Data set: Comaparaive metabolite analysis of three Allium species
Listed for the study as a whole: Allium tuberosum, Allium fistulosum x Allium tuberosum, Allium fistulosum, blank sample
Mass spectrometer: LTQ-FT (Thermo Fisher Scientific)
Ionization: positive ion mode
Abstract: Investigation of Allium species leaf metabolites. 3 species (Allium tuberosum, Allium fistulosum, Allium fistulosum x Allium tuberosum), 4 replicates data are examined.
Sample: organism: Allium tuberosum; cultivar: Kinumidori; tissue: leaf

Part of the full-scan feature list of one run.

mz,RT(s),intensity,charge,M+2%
745.372,841,1.4e4,-,-
253.128,843,4.6e4,-,-
142.097,843,2.6e4,-,-
227.982,844,1.7e4,-,-
810.891,846,1.5e4,-,-
227.983,850,1.5e4,-,-
198.185,854,1.7e4,-,-
224.012,857,5.5e4,-,-
268.061,857,1.9e4,-,-
610.294,859,1.5e4,-,-
578.310,860,1.2e4,-,-
558.585,862,1.4e4,-,-
195.088,864,2.4e4,-,-
394.117,864,1.6e4,-,-
198.112,868,4.7e4,-,-
239.139,868,2.6e4,-,-
268.061,868,1.7e4,-,-
294.263,870,2.3e4,-,-
195.087,870,1.9e4,-,-
236.185,870,1.8e4,-,-
419.190,872,1.5e4,-,-
380.033,873,7.1e4,-,-
224.186,873,1.3e4,-,-
810.447,875,1.2e4,-,-
558.586,875,1.2e4,-,-
609.289,877,5.4e4,-,-
268.061,877,1.5e4,-,-
811.917,881,4.8e4,-,-
540.612,881,3.9e4,3,-
810.432,881,2.8e4,-,-
330.082,881,1.4e4,-,-
142.097,885,2.6e4,-,-
267.144,887,4.5e4,-,-
376.042,887,2.2e4,-,-
810.373,889,3.5e4,-,-
249.206,890,3.3e4,-,-
609.259,892,3.9e4,-,-
414.284,892,3.6e4,-,-
224.186,892,2.2e4,-,-
610.294,892,1.8e4,-,-
1495.671,892,1.5e4,-,-
207.110,894,5.1e4,-,-
142.098,895,2.6e4,-,-
224.012,899,5.3e4,-,-
558.584,902,1.4e4,-,-
302.020,904,1.3e4,-,-
306.999,906,3.7e4,-,-
419.190,906,1.6e4,-,-
541.281,906,1.5e4,-,-
224.012,908,5.4e4,-,-
241.074,910,1.6e4,-,-
249.206,914,3.8e4,-,-
324.201,914,3.2e4,-,-
281.159,914,3.1e4,-,-
1146.750,914,1.7e4,-,-
470.357,914,1.4e4,-,-
296.170,915,8.5e4,-,-
224.012,915,4.3e4,-,-
274.006,917,3.6e4,-,-
376.106,917,2.6e4,-,-
935.265,919,6.2e4,-,-
195.088,919,2.6e4,-,-
818.912,919,1.5e4,-,-
274.007,922,3.3e4,-,-
355.076,922,2.3e4,-,-
142.097,924,3.4e4,-,-
224.186,924,1.7e4,-,-
382.029,925,1.2e4,-,-
152.020,930,3.1e4,-,-
391.284,930,2.4e4,-,-
554.175,930,1.9e4,-,-
541.277,931,1.3e4,-,-
142.097,933,3.5e4,-,-
294.264,933,1.9e4,-,-
444.092,935,4.5e4,-,-
249.206,935,3.4e4,-,-
198.185,935,1.4e4,-,-
609.289,936,5.8e4,-,-
463.094,936,3.8e4,-,-
609.258,936,3.5e4,1,-
378.025,936,1.4e4,-,-
142.097,938,2.6e4,-,-
224.012,940,4.3e4,-,-
442.077,942,2.8e4,2,-
274.006,944,3.7e4,-,-
610.294,944,2.3e4,-,-
389.111,944,1.3e4,-,-
224.012,948,5.9e4,-,-
142.097,948,3.3e4,-,-
419.191,948,1.5e4,-,-
434.583,949,8.2e4,-,-
296.170,949,1.7e4,-,-
810.447,949,1.5e4,-,-
279.144,949,1.3e4,-,-
281.159,951,5.2e4,-,-
198.185,951,1.4e4,-,-
376.042,953,2.7e4,-,-
444.092,955,4.5e4,-,-
224.012,955,4.1e4,-,-
224.185,955,1.3e4,-,-
297.057,957,5.9e4,-,-
810.949,957,1.6e4,-,-
610.304,957,1.2e4,-,-
540.946,959,3.9e4,-,-
558.585,961,1.3e4,-,-
609.290,967,6.5e4,-,-
810.433,967,3.5e4,-,-
227.983,967,2.1e4,-,-
826.125,969,6.3e4,1,-
266.232,969,3.2e4,-,-
294.264,969,2.9e4,-,-
249.206,971,3.8e4,-,-
224.185,971,1.2e4,-,-
610.294,973,2.1e4,-,-
1495.681,973,1.3e4,-,-
378.025,975,1.6e4,-,-
274.006,979,2.8e4,-,-
235.057,981,7.4e4,-,-
281.159,981,2.6e4,-,-
1146.752,981,1.7e4,-,-
235.057,982,8.3e4,-,-
194.031,982,2.2e4,-,-
142.097,984,3.0e4,-,-
325.149,987,4.1e4,-,-
342.176,987,3.8e4,-,-
420.095,987,2.7e4,-,-
231.064,987,1.8e4,-,-
224.012,989,5.3e4,-,-
306.999,993,3.1e4,-,-
415.117,995,6.6e4,-,-
281.159,995,3.1e4,-,-
541.280,995,1.5e4,-,-
195.088,999,2.7e4,-,-
198.185,999,1.6e4,-,-
312.108,1000,6.9e4,-,-
142.098,1000,3.0e4,-,-
558.585,1000,1.3e4,-,-
329.134,1002,4.0e4,-,-
470.357,1002,1.3e4,-,-
611.286,1004,3.9e4,-,-
142.097,1004,3.5e4,-,-
1103.702,1006,1.6e4,-,-
1495.677,1008,1.5e4,-,-
913.133,1010,5.3e4,-,-
724.174,1010,3.7e4,-,-
723.572,1010,2.8e4,-,-
603.979,1010,2.6e4,-,-
603.480,1012,8.5e4,-,-
723.974,1012,5.3e4,-,-
603.814,1012,3.9e4,-,-
195.088,1012,2.5e4,-,-
724.374,1012,2.4e4,-,-
274.006,1014,3.2e4,-,-
480.132,1016,2.1e4,-,-
723.773,1018,5.6e4,-,-
603.146,1018,4.9e4,2,-
239.212,1018,1.3e4,-,-
224.012,1019,5.9e4,-,-
306.999,1019,3.6e4,-,-
444.093,1019,3.4e4,-,-
294.264,1019,2.7e4,-,-
142.097,1021,4.3e4,-,-
249.206,1021,3.5e4,-,-
373.076,1021,2.2e4,-,-
386.202,1023,5.3e4,-,-
369.175,1023,3.9e4,-,-
235.182,1025,2.0e4,-,-
723.574,1025,1.4e4,-,-
541.281,1027,1.2e4,-,-
224.012,1032,5.5e4,-,-
609.259,1032,4.4e4,-,-
540.946,1032,4.2e4,-,-
224.186,1032,1.9e4,-,-
419.190,1032,1.7e4,-,-
558.585,1032,1.5e4,-,-
142.097,1034,3.9e4,-,-
811.435,1034,1.6e4,-,-
810.875,1035,3.1e4,-,-
812.416,1035,2.4e4,-,-
376.032,1035,1.5e4,-,-
578.311,1035,1.4e4,-,-
772.534,1040,4.4e4,-,-
603.647,1042,2.3e4,-,-
421.170,1043,4.1e4,-,-
476.260,1043,1.4e4,-,-
266.232,1045,2.5e4,-,-
469.100,1045,2.0e4,-,-
382.029,1045,1.3e4,-,-
386.202,1047,3.6e4,-,-
253.077,1047,2.6e4,-,-
387.092,1047,2.5e4,-,-
390.122,1048,5.9e4,-,-
274.007,1048,2.2e4,-,-
818.411,1050,2.0e4,-,-
302.019,1052,1.2e4,-,-
142.097,1054,3.6e4,-,-
348.165,1054,2.6e4,-,-
1146.751,1054,2.4e4,1,-
558.920,1054,1.6e4,-,-
224.012,1055,5.9e4,-,-
1103.701,1055,1.3e4,-,-
444.092,1057,8.2e4,-,-
235.057,1057,2.5e4,-,-
470.357,1057,1.3e4,-,-
381.035,1059,2.3e4,-,-
307.139,1059,1.8e4,-,-
778.744,1060,3.9e4,-,-
778.946,1060,3.4e4,-,-
324.069,1062,1.4e4,-,-
818.914,1062,1.2e4,-,-
390.122,1064,3.3e4,-,-
540.946,1064,3.3e4,-,-
811.436,1064,1.6e4,-,-
367.160,1066,7.2e4,-,-
1120.727,1066,1.4e4,-,-
241.074,1066,1.3e4,-,-
811.918,1068,5.9e4,-,-
764.530,1069,5.1e4,-,-
142.097,1069,4.0e4,-,-
764.730,1069,3.7e4,-,-
421.170,1069,2.7e4,-,-
357.061,1069,2.1e4,-,-
482.038,1069,1.7e4,-,-
419.441,1069,1.4e4,-,-
260.085,1073,8.0e4,-,-
365.138,1073,6.1e4,-,-
266.232,1073,3.6e4,-,-
440.148,1073,3.3e4,-,-
483.116,1075,4.9e4,-,-
611.168,1075,1.3e4,-,-
586.082,1079,3.3e4,-,-
644.236,1079,2.9e4,-,-
610.294,1081,2.5e4,-,-
609.260,1083,3.9e4,-,-
224.012,1086,5.1e4,-,-
142.098,1086,3.1e4,-,-
376.042,1086,2.9e4,-,-
558.585,1086,2.4e4,-,-
541.280,1088,1.5e4,-,-
142.097,1090,3.6e4,-,-
576.186,1090,3.3e4,-,-
224.012,1092,5.8e4,-,-
540.612,1092,4.4e4,-,-
306.999,1092,3.9e4,-,-
611.167,1092,1.4e4,-,-
818.411,1093,1.6e4,-,-
386.015,1095,2.4e4,-,-
541.280,1095,1.9e4,-,-
628.195,1095,1.4e4,-,-
376.028,1097,2.0e4,-,-
558.920,1097,1.2e4,-,-
142.097,1099,4.2e4,-,-
302.020,1101,1.5e4,-,-
378.043,1101,1.2e4,-,-
504.218,1103,4.6e4,-,-
198.185,1103,2.0e4,-,-
236.184,1106,3.9e4,-,-
811.455,1106,1.3e4,-,-
420.186,1108,6.6e4,-,-
270.070,1108,2.9e4,-,-
367.160,1108,2.7e4,-,-
227.983,1108,1.8e4,-,-
403.160,1110,7.0e4,-,-
1147.753,1111,1.3e4,-,-
142.097,1113,4.5e4,-,-
419.191,1113,1.5e4,-,-
609.310,1113,1.4e4,-,-
558.106,1115,5.1e4,-,-
810.934,1116,3.1e4,-,-
398.986,1116,2.5e4,-,-
362.094,1116,1.9e4,-,-
375.238,1118,5.1e4,-,-
761.131,1120,7.3e4,-,-
760.931,1120,4.2e4,-,-
606.052,1122,2.9e4,-,-
195.088,1122,2.1e4,-,-
262.036,1122,1.8e4,-,-
577.098,1122,1.7e4,-,-
995.366,1122,1.6e4,-,-
249.206,1124,4.0e4,-,-
523.065,1124,3.5e4,-,-
832.815,1126,6.3e4,-,-
376.042,1126,2.8e4,-,-
404.119,1126,2.2e4,-,-
1003.457,1126,2.1e4,1,-
428.155,1128,5.5e4,-,-
357.062,1128,2.7e4,-,-
812.418,1128,1.7e4,-,-
482.038,1130,5.4e4,-,-
810.935,1131,2.0e4,2,-
811.381,1131,1.6e4,-,-
379.038,1133,6.7e4,-,-
558.107,1133,4.5e4,-,-
380.068,1133,2.5e4,-,-
382.029,1133,1.9e4,-,-
724.156,1134,6.5e4,-,-
796.192,1134,6.3e4,-,-
766.167,1134,6.2e4,-,-
380.070,1134,4.7e4,-,-
380.063,1134,2.4e4,-,-
380.052,1134,1.8e4,-,-
470.109,1136,7.9e4,-,-
906.280,1136,5.1e4,-,-
1495.673,1136,3.7e4,-,-
376.031,1136,2.2e4,-,-
609.239,1136,1.8e4,-,-
736.170,1138,7.3e4,-,-
766.146,1138,3.2e4,-,-
224.012,1139,6.2e4,-,-
142.097,1139,5.2e4,-,-
195.088,1139,2.6e4,-,-
379.039,1141,5.9e4,-,-
224.186,1141,2.3e4,-,-
699.342,1142,3.5e4,-,-
408.259,1145,2.9e4,-,-
810.935,1147,3.2e4,2,-
810.884,1148,1.9e4,2,-
227.983,1148,1.5e4,-,-
609.291,1150,7.2e4,-,-
796.263,1152,6.8e4,-,-
142.098,1152,5.0e4,-,-
1019.001,1152,3.4e4,-,-
1146.755,1152,1.7e4,1,-
517.101,1154,7.4e4,-,-
636.135,1154,3.4e4,-,-
294.264,1154,2.5e4,-,-
266.233,1156,3.8e4,-,-
493.054,1156,1.8e4,-,-
610.213,1156,1.2e4,-,-
408.259,1157,8.3e4,-,-
235.182,1159,2.4e4,-,-
365.180,1161,7.7e4,-,-
375.238,1161,5.6e4,-,-
558.107,1161,4.1e4,-,-
554.317,1161,3.5e4,-,-
239.212,1161,1.4e4,-,-
441.233,1162,7.4e4,-,-
549.163,1164,2.6e4,-,-
810.952,1164,1.3e4,-,-
376.042,1166,3.3e4,-,-
553.075,1166,2.4e4,-,-
480.157,1166,1.9e4,-,-
820.215,1168,2.7e4,-,-
857.107,1168,2.2e4,-,-
827.207,1169,3.8e4,-,-
453.270,1169,3.7e4,-,-
1003.513,1169,1.3e4,-,-
369.082,1171,3.4e4,-,-
294.264,1171,2.5e4,-,-
262.036,1171,2.3e4,-,-
376.032,1171,2.0e4,-,-
380.037,1171,1.5e4,-,-
523.065,1173,5.4e4,-,-
1003.960,1173,5.2e4,2,-
142.098,1173,4.7e4,-,-
558.107,1173,3.5e4,-,-
418.106,1173,1.8e4,-,-
282.549,1175,5.8e4,-,-
434.129,1175,4.0e4,-,-
810.902,1175,3.6e4,-,-
540.947,1175,3.4e4,-,-
379.038,1176,6.2e4,-,-
606.052,1176,4.5e4,-,-
241.074,1176,2.2e4,-,-
393.248,1178,7.8e4,-,-
577.099,1178,2.8e4,-,-
195.088,1178,2.5e4,-,-
826.090,1178,2.4e4,-,-
607.095,1178,2.1e4,2,-
581.174,1178,1.7e4,-,-
827.097,1180,8.1e4,1,-
709.159,1180,7.7e4,-,-
995.367,1180,5.8e4,1,-
790.204,1180,5.7e4,1,-
1003.458,1180,4.7e4,1,-
414.052,1180,3.2e4,-,-
198.185,1180,2.4e4,-,-
487.017,1180,2.2e4,-,-
404.111,1180,1.3e4,-,-
481.031,1181,2.0e4,-,-
470.109,1183,6.8e4,-,-
666.313,1183,6.2e4,-,-
389.221,1183,3.4e4,-,-
482.045,1183,1.4e4,-,-
142.098,1185,5.5e4,-,-
796.191,1186,7.4e4,-,-
638.267,1186,5.1e4,-,-
475.218,1186,2.1e4,-,-
382.029,1186,1.8e4,-,-
324.207,1186,1.4e4,-,-
610.305,1186,1.3e4,-,-
609.311,1188,1.5e4,-,-
965.256,1190,5.0e4,-,-
223.514,1190,1.5e4,-,-
308.000,1190,1.4e4,-,-
710.301,1191,2.9e4,-,-
810.964,1191,1.2e4,-,-
224.012,1193,5.3e4,-,-
249.206,1193,4.3e4,-,-
1072.149,1194,2.6e4,-,-
